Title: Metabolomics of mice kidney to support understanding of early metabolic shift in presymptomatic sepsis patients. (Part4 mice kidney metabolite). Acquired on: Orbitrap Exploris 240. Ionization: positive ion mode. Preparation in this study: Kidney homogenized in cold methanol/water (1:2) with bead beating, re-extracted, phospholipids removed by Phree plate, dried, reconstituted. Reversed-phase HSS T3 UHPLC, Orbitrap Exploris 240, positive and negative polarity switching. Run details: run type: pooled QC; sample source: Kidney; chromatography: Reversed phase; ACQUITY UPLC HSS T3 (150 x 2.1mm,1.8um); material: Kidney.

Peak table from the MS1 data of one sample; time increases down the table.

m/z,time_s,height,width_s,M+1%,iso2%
241.116,316,1.2e6,3,10,-
260.161,316,1.0e6,3,-,-
357.213,316,7.6e5,3,16,-
283.129,316,6.1e5,3,-,-
201.123,316,4.6e5,3,-,-
282.142,316,3.7e5,3,-,-
553.298,316,3.7e5,3,-,-
171.113,316,3.5e5,3,-,-
455.749,317,2.1e6,3,50,-
365.222,317,8.2e5,3,40,-
551.312,317,6.5e5,3,63,-
283.176,317,6.3e5,3,13,-
462.270,317,2.6e5,3,63,-
578.628,317,5.2e5,3,81,-
285.156,317,5.1e5,3,-,-
359.553,317,4.9e5,3,54,-
333.192,317,4.9e5,3,-,-
538.826,317,4.7e5,3,55,-
245.100,317,4.0e5,22,-,-
464.235,317,3.4e5,3,-,-
431.225,317,2.6e5,3,-,-
253.118,318,1.8e6,3,14,-
235.111,318,1.6e6,3,9,-
346.197,318,9.5e5,3,-,-
387.272,318,7.3e5,3,-,-
272.190,318,3.7e5,3,-,-
132.102,319,1.4e6,3,-,-
118.086,319,9.9e5,49,-,-
239.137,319,9.2e5,3,-,-
245.150,319,8.0e5,3,-,-
409.220,319,6.2e5,3,-,-
533.236,319,5.7e5,3,27,-
365.128,319,5.6e5,3,22,-
580.349,319,4.7e5,3,47,-
361.245,319,4.6e5,3,-,-
229.663,319,3.4e5,4,22,-
488.283,319,3.3e5,3,-,-
387.236,319,2.6e5,3,69,-
192.138,319,8.7e5,5,13,-
302.196,319,8.3e5,3,-,-
402.246,319,6.3e5,3,18,-
328.198,319,6.1e5,3,34,-
430.278,319,4.7e5,3,23,-
320.175,319,4.5e5,3,-,-
307.065,320,1.8e6,3,12,-
277.164,320,6.5e5,3,-,-
480.282,320,6.2e5,3,29,-
451.267,320,5.7e5,3,-,-
345.225,320,5.4e5,3,-,-
637.355,320,3.7e5,3,59,-
323.039,320,3.7e5,3,-,-
417.198,320,3.4e5,3,-,-
211.071,320,3.3e5,2,-,-
586.831,320,3.1e5,3,-,-
416.287,321,4.8e5,3,-,-
297.108,321,4.3e5,3,-,-
359.229,321,4.3e5,3,-,-
311.124,321,4.1e5,3,-,-
292.133,321,3.8e5,3,-,-
373.256,321,3.4e5,3,-,-
293.113,321,3.1e5,3,-,-
517.977,321,2.6e5,3,92,-
389.252,321,2.6e5,3,-,-
235.658,322,2.1e6,3,25,-
201.123,322,1.7e6,3,10,-
279.134,322,1.0e6,3,-,-
470.309,322,8.5e5,3,-,-
267.643,322,7.1e5,3,-,-
391.712,322,6.4e5,3,40,-
130.086,322,4.1e5,3,-,-
534.279,322,3.9e5,2,-,-
440.177,322,3.3e5,3,-,-
429.264,322,3.2e5,3,-,-
581.252,322,3.0e5,3,43,-
335.704,322,3.0e5,3,-,-
529.285,322,2.6e5,3,76,-
441.251,322,2.0e6,3,38,-
352.198,322,1.6e6,3,19,-
421.193,322,1.3e6,3,-,-
321.706,322,8.9e5,3,31,-
443.175,322,4.6e5,3,-,-
276.181,322,3.6e5,3,-,-
577.281,322,2.7e5,3,56,-
499.239,322,2.7e5,3,-,-
303.145,323,1.4e6,3,16,-
190.107,323,1.1e6,3,10,21
172.097,323,9.5e5,3,-,-
136.062,323,6.7e5,3,-,-
331.234,323,6.6e5,3,-,-
183.076,323,5.9e5,3,-,-
332.171,323,5.7e5,3,-,-
337.080,323,5.1e5,3,-,-
81.033,323,4.9e5,3,-,-
424.741,323,3.9e5,4,58,-
212.090,323,3.8e5,3,-,-
416.262,323,3.3e5,4,18,-
538.802,323,3.2e5,3,64,-
410.725,323,3.0e5,3,48,-
250.144,323,2.6e5,6,-,-
150.055,324,1.0e6,3,-,-
424.212,324,8.0e5,3,40,-
230.139,324,4.4e5,3,-,-
403.220,324,3.2e5,3,-,-
151.061,324,3.0e5,3,-,-
182.081,324,3.0e5,3,-,-
590.294,324,2.4e5,2,-,-
375.235,324,6.1e5,3,-,-
359.265,324,5.3e5,3,-,-
584.297,324,5.1e5,3,53,-
459.252,324,4.7e5,3,48,-
633.320,324,3.6e5,3,-,-
510.939,324,3.0e5,3,65,-
397.172,324,2.7e5,3,-,-
485.359,325,1.9e6,3,29,-
285.083,325,1.2e6,3,-,-
445.770,325,8.2e5,3,49,-
307.065,325,8.0e5,3,-,-
153.041,325,6.7e5,3,-,-
514.262,325,5.1e5,3,26,-
407.229,325,3.7e5,5,19,-
411.745,325,3.2e5,3,37,-
146.081,326,1.7e6,3,7,-
144.066,326,7.5e5,3,-,-
168.063,326,4.3e5,3,-,-
278.117,326,3.3e5,3,-,-
372.688,326,2.5e5,3,34,-
235.111,326,6.8e5,3,-,-
467.741,326,6.4e5,3,51,-
456.731,326,3.5e5,2,-,-
391.896,326,3.2e5,3,55,-
252.109,327,1.3e6,3,11,-
147.047,327,1.3e6,3,-,-
104.053,327,1.2e6,3,-,-
298.115,327,1.2e6,3,12,-
334.186,327,1.1e6,3,16,-
445.277,327,6.7e5,3,-,-
241.118,327,6.1e5,3,-,-
373.256,327,5.0e5,3,-,-
318.202,327,3.8e5,4,15,-
281.113,328,7.2e5,3,-,-
465.293,328,5.6e5,3,-,-
338.171,328,3.1e5,3,-,-
144.138,328,2.7e5,3,-,-
361.198,328,8.8e5,3,-,-
551.319,328,8.7e5,3,28,-
265.195,328,6.6e5,3,-,-
247.129,328,2.9e5,3,-,-
414.264,329,1.0e6,3,50,-
340.198,329,7.5e5,3,-,-
306.701,329,2.9e5,3,-,-
501.719,330,6.9e5,3,62,-
289.176,330,6.5e5,3,-,-
252.159,330,6.4e5,6,18,-
332.171,330,6.1e5,3,-,-
373.706,330,5.2e5,2,-,-
393.225,330,4.9e5,3,-,-
306.166,330,3.8e5,3,-,-
328.148,330,2.8e5,3,-,-
451.267,330,2.6e5,2,-,-
320.175,330,1.5e6,3,-,-
354.115,330,1.4e6,3,17,-
288.192,330,1.0e6,3,-,-
274.140,330,7.5e5,3,-,-
267.098,330,5.6e5,3,-,-
172.097,330,5.5e5,3,-,-
433.751,330,5.0e5,3,48,-
133.061,330,4.7e5,3,-,-
138.092,330,4.1e5,2,-,-
310.140,330,4.0e5,3,-,-
746.401,330,3.9e5,3,-,-
304.176,330,3.8e5,3,-,-
434.280,330,3.2e5,3,-,-
158.100,330,2.8e5,5,-,-
309.691,330,2.8e5,3,-,-
439.241,330,2.7e5,3,-,-
199.144,330,2.6e5,3,-,-
375.716,330,2.5e5,3,-,-
157.110,331,2.1e6,3,9,6
574.314,331,2.0e6,3,-,-
231.134,331,1.7e6,3,10,-
274.061,331,1.3e6,3,9,9
219.134,331,1.2e6,3,-,-
156.104,331,1.1e6,3,-,-
401.185,331,1.0e6,3,-,-
543.799,331,9.0e5,3,48,-
347.266,331,8.2e5,3,-,-
137.087,331,6.9e5,3,-,-
573.306,331,6.7e5,3,-,-
596.296,331,5.7e5,3,-,-
387.271,331,5.1e5,3,-,-
175.134,331,4.9e5,3,-,-
303.166,331,4.3e5,3,-,-
431.261,331,3.9e5,3,-,-
290.171,331,3.7e5,5,-,-
430.277,331,3.3e5,3,-,-
109.092,331,3.1e5,3,-,-
747.441,331,2.9e5,3,-,-
325.148,331,2.5e5,3,-,-
474.257,331,2.5e5,5,50,-
265.079,332,1.4e6,3,9,-
127.050,332,1.0e6,3,-,-
126.118,332,7.4e5,3,-,-
187.108,332,4.6e5,3,-,-
474.736,332,3.9e5,3,-,-
360.214,332,2.1e6,3,42,-
521.252,332,1.5e6,3,51,-
104.053,332,1.1e6,3,-,-
276.155,332,8.2e5,3,-,-
377.203,332,8.2e5,3,-,-
302.160,332,5.9e5,3,-,-
298.137,332,4.1e5,3,-,-
182.092,332,4.0e5,3,-,-
298.115,332,3.1e5,3,-,-
719.423,332,2.5e5,3,-,-
227.139,333,1.8e6,3,12,-
215.139,333,1.5e6,27,11,-
251.106,333,1.1e6,3,-,-
209.102,333,7.2e5,3,-,-
307.709,333,7.1e5,2,-,-
171.113,333,5.9e5,3,-,-
474.304,333,4.2e5,3,-,-
551.257,333,3.2e5,3,-,-
393.135,333,3.1e5,2,-,-
255.132,333,2.7e5,3,-,-
331.234,334,1.1e6,3,-,-
134.081,334,6.9e5,3,-,-
393.169,334,6.7e5,3,16,-
368.145,334,6.4e5,3,-,-
421.256,334,4.8e5,3,26,-
317.182,334,4.5e5,3,-,-
490.215,334,4.2e5,3,-,-
558.214,334,3.8e5,3,-,-
389.238,334,3.2e5,3,-,-
407.209,334,3.1e5,3,-,-
331.198,334,2.4e5,5,-,-
550.164,334,1.7e6,3,34,-
131.049,334,1.5e6,3,8,-
266.011,334,1.4e6,3,12,9
385.085,334,1.1e6,3,20,-
210.074,334,8.1e5,3,-,-
375.224,334,7.5e5,3,-,-
103.054,334,7.4e5,3,-,-
347.193,334,7.1e5,3,-,-
434.240,334,6.5e5,3,27,-
714.235,334,5.2e5,3,-,-
170.081,334,4.4e5,3,-,-
549.155,334,4.2e5,3,-,-
331.165,334,3.9e5,3,-,-
349.154,334,3.8e5,3,-,-
487.257,334,3.6e5,3,51,-
445.277,334,3.0e5,3,-,-
354.214,334,2.8e5,3,-,-
167.083,334,2.8e5,3,-,-
107.049,334,2.7e5,3,-,-
246.145,335,6.4e5,3,-,-
247.111,335,5.5e5,18,-,-
150.058,335,3.5e5,3,-,-
604.331,335,3.3e5,3,87,-
418.753,336,7.7e5,3,40,-
384.772,336,4.9e5,3,-,-
271.109,336,4.2e5,3,-,-
361.245,336,3.5e5,3,-,-
410.192,336,2.8e5,2,-,-
542.330,336,1.3e6,3,28,-
643.391,336,1.2e6,3,73,-
417.246,336,6.1e5,3,21,-
608.320,336,6.0e5,3,64,-
555.307,336,5.8e5,3,57,-
429.264,336,5.8e5,3,65,-
300.217,336,4.0e5,3,-,-
322.681,336,3.7e5,3,-,-
221.170,336,3.2e5,3,-,-
468.257,336,2.6e5,3,-,-
260.161,337,2.1e6,3,13,-
288.192,337,9.6e5,3,17,-
418.230,337,6.3e5,3,-,-
232.154,337,6.2e5,3,-,-
282.142,337,4.3e5,3,-,-
421.764,337,3.4e5,3,-,-
345.224,337,3.3e5,3,-,-
213.160,337,2.9e5,5,-,-
485.359,338,2.2e6,3,30,-
283.129,338,1.0e6,3,-,-
631.792,338,7.1e5,3,73,-
409.245,338,4.8e5,5,-,-
242.150,338,4.1e5,3,-,-
318.166,338,3.1e5,3,-,-
225.121,338,2.8e5,3,-,-
316.212,338,1.3e6,3,-,-
688.363,338,6.9e5,3,-,-
290.171,338,6.1e5,3,-,-
512.290,338,3.4e5,3,103,-
157.133,338,3.2e5,3,-,-
221.092,338,2.9e5,7,-,-
381.711,338,2.9e5,3,-,-
312.153,338,2.7e5,3,-,-
344.685,339,1.8e6,3,36,-
275.100,339,1.6e6,3,13,-
295.129,339,1.4e6,3,15,-
399.266,339,1.3e6,3,46,-
136.076,339,8.5e5,3,-,-
320.182,339,6.3e5,3,-,-
342.164,339,3.8e5,3,-,-
385.735,339,3.4e5,3,45,-
489.257,339,2.8e5,3,-,-
291.074,339,2.6e5,3,-,-
236.092,339,2.4e5,3,-,-
302.196,340,1.9e6,3,17,-
331.234,340,1.6e6,3,-,-
154.050,340,1.0e6,3,-,-
332.170,340,3.7e5,3,-,-
499.317,340,3.1e5,3,-,-
324.192,340,3.0e5,3,-,-
427.248,340,2.5e5,3,-,-
286.176,340,1.2e6,3,14,-
89.060,340,1.1e6,3,-,-
133.086,340,9.8e5,3,-,-
549.781,340,6.7e5,3,55,-
217.105,340,6.5e5,3,-,-
303.132,340,5.1e5,3,-,-
319.140,340,4.6e5,3,-,-
177.112,340,3.6e5,3,-,-
214.107,340,3.1e5,5,-,-
241.116,341,9.6e5,3,-,-
359.240,341,7.9e5,3,-,-
401.287,341,7.8e5,3,-,-
189.123,341,6.0e5,3,-,-
132.102,341,5.4e5,7,-,-
449.790,341,4.2e5,3,51,-
173.128,341,3.7e5,3,-,-
201.123,341,3.4e5,5,-,-
274.176,341,3.3e5,3,-,-
317.210,341,3.1e5,3,-,-
232.118,341,3.0e5,3,-,-
389.251,341,2.9e5,4,-,-
501.315,341,2.8e5,3,-,-
254.100,341,2.7e5,3,-,-
143.118,341,2.6e5,3,-,-
354.166,341,2.5e5,3,-,-
324.156,342,1.4e6,3,15,-
377.146,342,1.3e6,3,18,-
375.729,342,1.2e6,3,37,-
377.203,342,1.1e6,3,-,-
399.185,342,1.0e6,3,-,-
292.133,342,8.0e5,3,-,-
356.758,342,5.2e5,3,38,-
346.138,342,4.5e5,3,-,-
137.046,342,3.8e5,3,-,-
251.078,342,3.7e5,3,-,-
444.294,342,3.5e5,3,-,-
659.024,342,3.3e5,3,121,-
494.520,342,2.6e5,2,65,-
513.303,342,2.5e5,3,-,-
418.907,342,8.3e5,3,75,-
252.158,342,5.2e5,3,-,-
100.076,342,5.1e5,4,-,-
529.822,342,4.8e5,3,52,-
627.857,342,4.7e5,3,66,-
480.714,342,3.9e5,3,-,-
437.251,342,3.6e5,3,-,-
402.271,342,3.2e5,3,-,-
543.277,343,1.3e6,3,24,-
233.150,343,1.3e6,3,12,-
318.202,343,7.2e5,3,-,-
334.197,343,3.3e5,3,-,-
502.299,343,3.0e5,3,-,-
466.628,343,2.8e5,3,68,-
817.406,343,2.7e5,3,42,-
286.182,344,1.6e6,3,26,-
306.197,344,1.6e6,3,29,-
72.081,344,1.4e6,3,-,-
225.121,344,1.1e6,3,-,-
371.265,344,7.8e5,3,-,-
546.794,344,7.5e5,3,61,-
104.071,344,5.1e5,3,-,-
571.357,344,4.7e5,3,-,-
398.222,344,3.9e5,3,48,-
611.388,344,3.6e5,3,32,-
186.136,344,2.7e5,3,-,-
348.177,344,2.5e5,3,-,-
340.198,344,1.1e6,3,13,-
268.127,344,6.6e5,3,-,-
229.118,344,5.3e5,3,-,-
421.255,344,5.2e5,3,23,-
317.161,344,4.4e5,3,-,-
161.071,344,2.8e5,3,-,-
373.281,345,1.7e6,4,20,-
380.193,345,1.4e6,3,40,-
345.250,345,9.0e5,3,17,-
585.810,345,8.0e5,3,60,-
442.267,345,7.2e5,3,-,-
286.175,345,7.1e5,2,-,-
256.850,345,5.7e5,3,-,-
714.488,345,5.0e5,3,42,-
442.518,345,4.4e5,2,-,-
535.328,345,4.0e5,3,52,-
607.327,345,3.7e5,3,99,-
300.202,345,3.3e5,3,-,-
596.681,345,3.1e5,3,-,-
540.802,346,1.5e6,3,64,-
